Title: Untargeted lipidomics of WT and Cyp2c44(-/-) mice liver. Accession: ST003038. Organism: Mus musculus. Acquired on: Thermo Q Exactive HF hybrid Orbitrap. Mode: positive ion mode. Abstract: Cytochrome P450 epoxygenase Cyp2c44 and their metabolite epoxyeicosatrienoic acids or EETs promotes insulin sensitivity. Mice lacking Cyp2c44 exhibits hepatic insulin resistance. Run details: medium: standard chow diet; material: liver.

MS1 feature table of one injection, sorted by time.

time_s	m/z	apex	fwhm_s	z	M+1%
610	1575.402	1.1e6	4	-	-
612	577.518	8.7e6	6	1	46
612	219.447	6.4e6	6	-	-
612	1549.381	5.3e6	4	1	115
612	1081.963	3.6e6	6	1	60
612	776.752	1.7e6	4	-	-
612	1363.206	1.3e6	4	-	-
612	1053.801	9.5e5	5	-	-
613	876.722	4.9e6	5	-	-
613	212.693	3.1e6	5	2	19
613	1523.364	2.6e6	4	1	115
613	212.699	2.3e6	5	-	-
613	212.943	1.9e6	5	-	-
613	212.950	1.4e6	5	-	-
613	751.737	1.3e6	4	1	61
613	850.325	9.9e5	4	-	-
614	551.501	2.4e6	5	1	31
614	980.863	7.7e6	5	1	67
614	942.847	5.8e6	5	1	59
614	1499.367	4.3e6	4	-	-
614	914.889	2.7e6	4	1	69
614	1501.377	2.4e6	6	-	-
614	884.806	1.9e6	5	-	-
614	870.867	1.2e6	3	-	-
615	888.875	8.5e6	4	1	61
615	886.823	4.8e6	4	1	61
615	386.377	4.6e6	4	-	-
615	640.603	4.5e6	4	1	52
615	936.840	3.0e6	3	1	74
615	968.865	1.3e6	6	1	64
615	704.634	1.1e6	3	-	-
615	551.481	1.0e6	4	-	-
615	1515.392	8.7e5	5	-	-
616	718.651	9.1e6	5	1	53
616	1341.215	5.3e6	4	1	96
616	808.775	4.0e6	4	-	-
616	910.825	2.9e6	4	1	68
616	1263.167	2.9e6	4	1	83
616	806.798	1.8e6	4	-	-
616	232.708	1.6e6	5	-	-
616	1032.892	1.2e6	5	1	65
616	232.958	1.1e6	4	-	-
616	1099.943	8.8e5	18	-	-
617	1553.414	7.4e6	4	1	104
617	1527.398	5.9e6	4	1	118
617	226.204	4.6e6	5	2	20
617	1006.878	3.5e6	7	1	65
617	226.211	3.2e6	5	-	-
617	226.455	2.8e6	5	-	-
617	226.462	2.0e6	5	-	-
617	780.779	1.9e6	5	1	61
618	219.700	3.5e6	5	-	-
618	912.839	2.6e6	8	1	64
618	219.707	2.5e6	5	-	-
618	219.951	2.1e6	5	-	-
618	605.549	2.1e6	8	1	45
618	219.958	1.6e6	5	-	-
618	267.211	1.4e6	20	-	-
618	1502.383	1.4e6	7	-	-
618	430.376	9.1e5	22	-	-
619	523.450	7.8e6	11	1	39
619	579.534	1.9e6	4	1	35
619	804.784	1.8e6	4	-	-
619	604.603	1.3e6	13	-	-
619	830.800	9.3e5	4	-	-
620	944.864	8.6e6	6	1	64
620	982.878	6.1e6	9	1	68
620	778.766	2.7e6	5	1	56
620	1008.895	2.1e6	7	1	59
620	970.880	1.7e6	7	1	68
621	1082.947	3.0e6	9	1	88
621	916.908	2.5e6	6	1	70
621	964.869	2.3e6	4	1	84
621	1066.924	2.0e6	6	1	41
622	866.819	8.8e6	3	1	58
622	563.540	3.0e6	4	1	44
622	914.856	2.6e6	7	1	64
622	938.853	2.0e6	10	1	59
622	589.555	1.2e6	3	-	-
623	1333.319	6.1e6	3	1	101
623	694.651	3.0e6	4	1	48
623	285.221	2.2e6	30	1	26
623	537.523	1.9e6	4	-	-
623	720.667	1.9e6	3	1	54
623	940.870	1.8e6	7	1	71
623	1345.246	1.2e6	3	1	97
623	1034.911	1.1e6	7	1	80
624	810.793	7.6e6	4	1	58
624	1325.268	2.7e6	3	-	-
624	1303.203	1.7e6	5	1	49
624	674.673	8.9e5	3	-	-
625	1300.260	7.9e6	5	1	86
625	386.378	6.7e6	5	1	28
625	1019.954	2.7e6	4	1	69
625	680.481	2.4e6	108	1	50
625	1557.445	2.4e6	4	1	106
625	243.211	2.2e6	5	-	-
625	257.226	1.5e6	4	-	-
625	203.179	1.2e6	5	-	-
625	259.242	1.1e6	4	-	-
